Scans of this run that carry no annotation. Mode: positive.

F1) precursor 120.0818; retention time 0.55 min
# M/Z rel_int
96.996 6.2
103.043 4.4
120.081 100.0

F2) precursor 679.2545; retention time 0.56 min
# M/Z rel_int
149.058 3.8
174.081 4.7
201.063 3.6
219.027 4.2
237.992 3.6
337.108 45.1
338.108 9.0
340.106 3.9
361.970 4.3
365.134 100.0
366.134 14.7
368.143 5.1
404.081 6.2
418.892 3.9
426.175 3.6
503.760 5.1
538.103 3.8
660.167 4.0

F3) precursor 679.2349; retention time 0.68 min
# M/Z rel_int
196.071 3.8
215.016 3.5
219.047 3.3
228.043 4.1
233.062 3.5
267.061 4.5
337.063 14.5
337.104 50.1
338.104 6.5
365.138 100.0
366.138 28.8
376.009 3.5
434.034 4.1
437.520 4.1
462.030 3.8
468.103 4.4
536.044 3.8
547.039 5.7

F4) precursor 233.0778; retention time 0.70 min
# M/Z rel_int
105.031 17.7
117.038 4.0
127.010 3.6
129.103 6.2
136.078 4.7
143.117 3.4
144.136 4.2
155.034 5.7
173.079 5.7
176.971 5.9
186.116 3.8
187.088 7.7
194.985 7.6
205.044 3.6
221.073 7.2
223.055 4.9
226.042 4.2
233.077 100.0

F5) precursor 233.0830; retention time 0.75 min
# M/Z rel_int
98.978 56.6
105.033 71.1
107.012 37.4
118.916 19.3
160.984 25.3
172.094 24.1
179.005 32.5
180.100 38.6
197.009 75.9
203.980 28.9
209.069 100.0
212.142 47.0
215.018 27.7
215.079 51.8
231.117 30.1

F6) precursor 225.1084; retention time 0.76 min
# M/Z rel_int
105.032 8.5
117.984 14.7
119.978 7.8
125.094 7.5
126.054 25.2
126.094 9.2
135.081 8.9
138.098 8.9
141.957 9.2
144.996 8.5
153.090 8.5
159.966 9.9
174.972 13.0
177.980 9.6
178.143 12.3
179.981 9.9
197.041 8.5
225.109 100.0

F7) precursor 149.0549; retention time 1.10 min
# M/Z rel_int
77.040 2.0
105.033 18.1
106.038 2.0
116.012 2.7
122.016 2.0
125.015 2.0
128.022 2.4
135.102 2.4
149.059 100.0

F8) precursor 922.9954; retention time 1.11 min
# M/Z rel_int
229.922 11.7
236.960 8.3
245.936 8.7
247.933 30.3
319.929 9.3
321.929 13.6
339.943 8.6
341.934 8.4
431.948 14.5
433.940 13.8
453.953 16.3
454.935 8.1
545.953 17.5
565.960 26.2
677.979 47.1
678.971 12.9
789.989 100.0
791.002 9.4

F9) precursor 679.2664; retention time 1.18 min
# M/Z rel_int
135.003 3.8
231.089 3.5
285.067 3.3
335.366 3.6
337.105 47.7
338.115 7.0
339.112 4.1
365.134 100.0
366.143 22.4
367.139 7.3
419.115 3.2
439.966 5.1
482.930 4.3
487.078 5.5
487.490 3.7
530.048 3.8
576.463 4.6
644.412 3.2

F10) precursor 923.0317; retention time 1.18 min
# M/Z rel_int
175.986 9.9
229.922 9.1
236.964 8.3
246.920 9.0
247.931 30.7
248.914 9.5
250.916 8.7
319.929 11.2
321.929 21.9
341.937 8.6
433.940 12.9
453.948 17.5
545.959 17.4
563.966 11.9
565.965 34.7
677.972 66.0
789.988 100.0
790.999 19.3

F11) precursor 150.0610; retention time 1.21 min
# M/Z rel_int
96.029 9.3
105.034 100.0
106.036 14.3
114.029 7.6
115.999 6.6
122.095 7.3
131.997 8.6
135.101 8.3
139.003 9.3
150.063 52.1

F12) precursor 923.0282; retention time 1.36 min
# M/Z rel_int
229.926 11.5
247.931 25.6
248.919 8.0
250.911 12.4
319.931 14.5
321.928 22.9
341.934 12.6
433.940 10.7
453.949 19.7
545.959 11.0
563.964 10.4
565.962 34.7
657.971 11.1
675.982 9.6
677.972 60.5
678.968 11.1
789.991 100.0
790.997 13.9

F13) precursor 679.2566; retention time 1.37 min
# M/Z rel_int
246.060 5.1
283.079 4.6
319.926 4.1
337.105 57.1
338.085 5.4
338.110 5.3
339.104 4.8
365.134 100.0
366.136 41.6
366.679 4.5
437.405 4.6
469.191 5.3
482.954 5.3
520.507 6.3
536.992 5.4
569.548 4.5
603.593 4.6
613.604 5.9

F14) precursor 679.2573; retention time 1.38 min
# M/Z rel_int
160.990 4.5
293.925 4.5
304.089 4.6
320.085 5.9
336.224 6.2
337.063 5.3
337.102 45.7
338.110 12.9
365.086 7.2
365.138 100.0
366.091 6.2
366.142 30.5
501.940 5.9
521.970 5.6
544.603 6.5
571.610 4.6
617.170 5.4
617.855 4.6

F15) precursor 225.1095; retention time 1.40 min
# M/Z rel_int
101.059 5.5
114.968 6.1
158.996 6.1
161.970 17.6
172.952 10.4
174.978 5.5
182.064 5.2
182.962 11.6
184.972 6.1
211.992 4.9
225.110 100.0

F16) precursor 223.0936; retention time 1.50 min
# M/Z rel_int
123.077 5.0
159.094 3.7
165.050 5.5
172.954 4.6
175.000 5.0
179.006 3.5
187.027 5.9
189.142 9.8
199.998 3.9
200.975 7.4
207.094 4.8
207.137 6.1
208.065 9.0
223.095 100.0

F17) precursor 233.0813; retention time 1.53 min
# M/Z rel_int
88.911 9.7
125.095 4.2
144.042 6.7
158.922 6.0
163.025 4.2
179.002 6.7
197.016 11.7
200.098 7.7
209.065 17.6
215.016 4.0
218.077 5.7
219.070 7.7
233.078 100.0

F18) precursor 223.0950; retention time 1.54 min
# M/Z rel_int
97.112 6.1
120.080 5.3
148.061 6.1
149.022 2.8
149.092 5.1
151.038 3.8
157.957 3.3
167.066 3.6
169.065 4.5
180.948 3.3
185.029 3.1
195.122 5.3
200.970 4.8
207.136 3.0
208.056 4.8
215.028 3.1
217.076 4.0
223.094 100.0

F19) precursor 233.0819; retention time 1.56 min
# M/Z rel_int
85.024 69.5
101.065 67.4
150.933 37.0
160.983 54.4
167.127 43.5
178.999 39.1
182.997 39.1
192.088 58.7
197.972 52.2
215.023 100.0

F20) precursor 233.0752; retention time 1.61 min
# M/Z rel_int
105.035 15.5
112.990 6.9
132.997 4.8
139.981 6.1
150.103 7.7
155.974 4.3
159.078 5.1
160.088 5.1
164.021 6.9
168.935 4.3
186.007 4.8
209.031 13.9
211.013 6.7
214.049 5.1
215.019 5.3
219.956 8.8
229.072 5.6
233.077 100.0

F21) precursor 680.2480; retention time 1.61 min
# M/Z rel_int
161.000 3.8
307.321 3.3
337.105 46.6
338.107 10.3
365.067 4.1
365.135 100.0
366.140 26.9
378.966 4.6
434.073 3.5
442.954 3.9
459.526 3.4
521.742 3.7

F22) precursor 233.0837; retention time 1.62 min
# M/Z rel_int
105.033 100.0
136.029 35.8
144.064 32.8
181.042 41.8
181.957 52.2
191.036 41.8
197.010 35.8
214.993 32.8
215.027 29.8
215.159 40.3
218.054 37.3

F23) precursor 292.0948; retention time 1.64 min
# M/Z rel_int
115.056 4.4
119.048 6.1
123.043 30.0
139.039 100.0
140.042 5.7
143.046 4.3
147.041 6.4
161.057 6.7
163.044 3.3
165.054 14.7
166.054 6.8
189.051 3.9
207.065 7.3

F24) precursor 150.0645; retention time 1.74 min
# M/Z rel_int
88.014 27.3
105.034 100.0
106.039 18.9
122.020 20.5
128.018 18.2
132.005 53.0
135.102 35.6
150.063 67.4

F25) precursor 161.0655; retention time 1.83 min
# M/Z rel_int
105.033 17.8
113.961 6.7
131.976 5.4
139.055 7.4
145.017 5.7
151.051 6.4
161.065 100.0

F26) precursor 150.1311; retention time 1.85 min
# M/Z rel_int
95.047 9.6
105.034 84.1
106.041 12.5
128.019 10.9
132.002 9.6
135.104 9.3
136.107 9.3
137.821 10.5
150.128 100.0

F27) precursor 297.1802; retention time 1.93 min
# M/Z rel_int
86.099 8.0
95.046 7.7
101.045 6.8
110.094 7.7
129.056 6.5
133.064 9.2
146.976 6.8
153.086 8.6
189.051 6.5
189.078 7.1
197.101 7.7
197.130 18.6
219.886 9.2
220.099 9.5
229.856 9.2
272.925 7.4
275.084 8.3
297.182 100.0

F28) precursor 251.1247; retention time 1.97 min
# M/Z rel_int
91.052 7.5
95.049 7.3
120.065 5.1
128.042 6.4
129.896 4.4
155.033 3.8
171.012 4.9
179.107 5.5
191.067 4.9
200.994 5.3
211.927 4.6
217.060 4.4
219.005 4.0
221.117 3.5
245.954 4.9
251.122 100.0

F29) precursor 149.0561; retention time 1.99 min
# M/Z rel_int
95.048 2.7
105.034 19.7
106.039 1.6
131.999 1.9
146.052 1.6
149.060 100.0

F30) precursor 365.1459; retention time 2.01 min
# M/Z rel_int
128.071 35.8
137.053 39.5
145.051 40.7
153.129 32.1
167.069 100.0
181.044 34.6
209.079 49.4
213.067 32.1
237.027 37.0
245.065 34.6
249.070 37.0
264.133 50.6
271.082 32.1
338.048 32.1
347.145 32.1
348.176 92.6
350.206 33.3
359.431 45.7

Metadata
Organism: Homo sapiens
Instrument: maXis
Study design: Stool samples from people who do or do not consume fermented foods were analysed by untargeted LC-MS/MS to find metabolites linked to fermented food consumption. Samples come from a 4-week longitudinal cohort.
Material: feces
Title: Danone fermentation study
MassIVE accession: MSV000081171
